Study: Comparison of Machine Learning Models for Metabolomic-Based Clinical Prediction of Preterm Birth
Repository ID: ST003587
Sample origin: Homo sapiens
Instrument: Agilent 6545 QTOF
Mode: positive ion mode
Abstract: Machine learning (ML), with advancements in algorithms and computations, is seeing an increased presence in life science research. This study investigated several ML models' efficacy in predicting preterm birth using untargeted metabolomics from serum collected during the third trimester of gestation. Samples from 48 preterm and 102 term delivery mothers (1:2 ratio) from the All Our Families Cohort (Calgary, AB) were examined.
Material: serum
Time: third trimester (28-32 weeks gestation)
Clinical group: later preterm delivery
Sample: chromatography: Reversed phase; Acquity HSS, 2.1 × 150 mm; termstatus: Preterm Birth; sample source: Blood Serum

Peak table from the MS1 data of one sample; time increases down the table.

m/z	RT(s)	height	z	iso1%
543.285	215	3.2e3	-	-
126.091	215	1.7e3	-	-
261.064	215	1.6e3	-	-
433.212	215	1.2e3	-	-
226.015	215	8.0e2	-	-
193.045	215	7.6e2	-	-
545.292	215	3.9e3	-	-
131.036	215	2.1e3	-	-
56.049	215	7.9e2	-	-
410.227	215	2.4e3	1	24
165.138	215	1.6e3	-	-
228.092	215	1.5e3	-	-
298.125	215	1.2e3	-	-
270.124	215	7.8e2	-	-
148.112	216	2.1e3	-	-
200.127	216	1.8e3	-	-
345.150	216	1.3e3	-	-
401.214	216	8.7e2	-	-
419.230	216	7.6e2	-	-
159.065	216	1.1e3	-	-
224.591	216	8.7e2	-	-
182.079	216	4.1e3	-	-
158.117	216	3.3e3	-	-
154.084	216	2.2e3	-	-
263.080	216	1.7e3	-	-
109.041	216	1.0e3	-	-
211.057	216	7.9e2	-	-
229.104	217	5.7e3	1	9
303.140	217	3.8e3	1	12
168.100	217	2.1e3	-	-
132.102	217	1.7e3	-	-
180.099	217	1.4e3	-	-
212.090	217	1.0e3	-	-
374.203	217	1.0e3	-	-
259.078	217	1.2e3	-	-
142.976	217	9.7e2	-	-
515.281	217	9.6e2	-	-
146.117	217	7.9e2	-	-
189.123	218	2.3e3	-	-
275.136	218	2.0e3	-	-
194.079	218	1.3e3	-	-
467.175	218	2.1e3	1	22
437.223	219	1.2e3	-	-
185.105	219	7.9e2	-	-
208.133	220	3.8e3	-	-
171.099	220	2.0e3	-	-
125.536	220	1.5e3	-	-
124.006	220	1.3e3	-	-
290.090	220	7.5e2	-	-
379.192	220	4.7e3	1	13
133.064	220	2.9e3	-	-
96.080	220	2.6e3	-	-
311.126	220	2.3e3	1	16
153.578	220	2.2e3	-	-
76.523	220	2.0e3	-	-
189.607	220	1.1e3	-	-
106.041	220	9.2e2	-	-
214.015	220	9.0e2	-	-
239.070	220	8.3e2	-	-
117.549	220	3.9e3	-	-
122.547	220	1.1e3	-	-
234.109	221	2.6e3	1	13
97.537	221	1.0e3	-	-
413.214	221	3.0e3	1	22
531.313	221	2.1e3	1	31
155.154	221	2.1e3	-	-
172.097	221	8.7e2	-	-
158.096	222	2.0e3	1	15
344.157	222	1.6e3	-	-
184.097	222	1.2e3	-	-
161.063	222	8.4e2	-	-
213.109	223	5.6e3	1	10
177.051	223	1.4e3	-	-
255.087	223	1.2e3	-	-
283.174	223	1.0e3	-	-
524.197	223	8.2e2	-	-
209.137	223	2.8e3	-	-
300.201	223	1.3e3	-	-
81.017	223	1.8e3	-	-
238.104	223	1.8e3	-	-
122.044	223	1.7e3	-	-
163.073	223	1.3e3	-	-
102.032	223	8.7e2	-	-
130.029	223	8.5e2	-	-
110.536	223	7.2e2	-	-
95.086	224	4.7e3	-	-
131.049	224	1.2e3	-	-
225.043	224	2.1e3	-	-
297.130	224	2.0e3	1	16
335.157	224	1.8e3	1	20
187.096	224	1.4e3	-	-
207.062	224	4.5e3	1	10
394.232	224	1.6e3	1	33
249.070	224	1.5e3	-	-
205.103	224	8.9e2	-	-
653.361	225	4.3e3	-	-
169.086	225	2.1e3	-	-
200.089	225	1.7e3	-	-
185.051	225	1.1e3	-	-
273.129	225	1.0e3	-	-
243.054	225	9.2e2	-	-
151.079	225	1.2e3	-	-
133.538	225	1.1e3	-	-
352.221	226	1.4e3	1	23
252.132	226	8.2e2	-	-
129.102	226	2.8e3	-	-
159.112	226	1.7e3	-	-
154.086	226	8.5e2	-	-
330.177	226	4.4e3	1	16
239.138	226	2.0e3	1	23
211.143	226	8.6e2	-	-
195.099	227	5.4e3	-	-
319.135	227	3.7e3	1	13
140.107	227	7.8e2	-	-
226.112	227	2.3e3	-	-
155.106	227	2.1e3	-	-
359.166	227	1.2e3	-	-
446.225	227	9.8e2	-	-
190.084	227	4.0e3	1	10
343.030	227	1.5e3	-	-
138.054	227	8.4e2	-	-
318.177	227	8.3e2	-	-
171.112	228	4.9e3	1	10
214.143	228	2.6e3	1	13
388.182	228	1.2e3	-	-
492.266	228	7.2e2	-	-
193.083	228	3.8e3	-	-
144.102	228	3.5e3	1	8
125.107	228	1.9e3	-	-
617.313	228	1.4e3	1	36
408.247	228	8.0e2	-	-
167.106	228	7.3e2	-	-
283.114	228	1.2e3	-	-
448.240	229	2.8e3	-	-
546.296	229	2.6e3	-	-
556.309	229	2.2e3	-	-
165.091	229	1.6e3	-	-
432.209	229	1.3e3	-	-
464.235	229	1.2e3	2	48
410.227	229	9.2e2	-	-
178.083	229	3.8e3	-	-
315.146	229	1.5e3	3	53
156.102	229	1.2e3	-	-
197.127	229	9.5e2	-	-
271.114	229	4.1e3	-	-
102.091	229	4.0e3	-	-
295.128	229	1.7e3	-	-
344.156	229	1.2e3	-	-
151.075	230	8.0e2	-	-
520.261	230	7.3e2	-	-
113.025	230	7.3e2	-	-
139.075	230	1.4e3	-	-
272.126	230	7.8e2	-	-
246.169	230	3.8e3	-	-
240.120	230	1.7e3	-	-
160.169	230	9.8e2	-	-
97.065	230	9.7e2	-	-
301.126	230	8.5e2	-	-
484.259	231	1.3e3	-	-
291.131	231	1.2e3	-	-
361.172	231	1.0e3	-	-
111.080	231	7.7e2	-	-
243.083	231	3.7e3	1	12
188.070	231	3.3e3	1	18
225.073	231	4.9e3	1	10
505.300	231	3.6e3	-	-
490.251	231	1.0e3	-	-
294.132	231	9.9e2	-	-
575.303	231	7.9e2	-	-
483.256	232	5.7e3	-	-
215.089	232	3.2e3	-	-
168.019	232	9.3e2	-	-
123.092	232	9.2e2	-	-
307.128	232	3.8e3	1	18
285.130	232	3.0e3	1	15
524.282	232	1.8e3	1	25
202.180	232	1.7e3	-	-
146.057	232	7.7e2	-	-
506.303	233	9.6e2	-	-
153.052	233	8.3e2	-	-
155.068	233	7.1e2	-	-
253.154	233	5.2e3	1	17
195.063	233	2.2e3	-	-
138.091	233	1.4e3	-	-
81.520	233	8.0e2	-	-
115.075	233	7.8e2	-	-
193.046	234	2.6e3	1	15
250.083	234	1.2e3	-	-
171.065	234	1.1e3	-	-
257.135	234	1.5e3	-	-
256.024	234	1.1e3	-	-
285.092	234	8.2e2	-	-
308.109	234	1.1e3	-	-
191.043	234	9.9e2	-	-
330.177	235	3.2e3	1	17
240.158	235	1.3e3	-	-
194.079	235	1.0e3	-	-
267.083	235	8.3e2	-	-
243.119	235	3.6e3	-	-
179.127	235	3.0e3	-	-
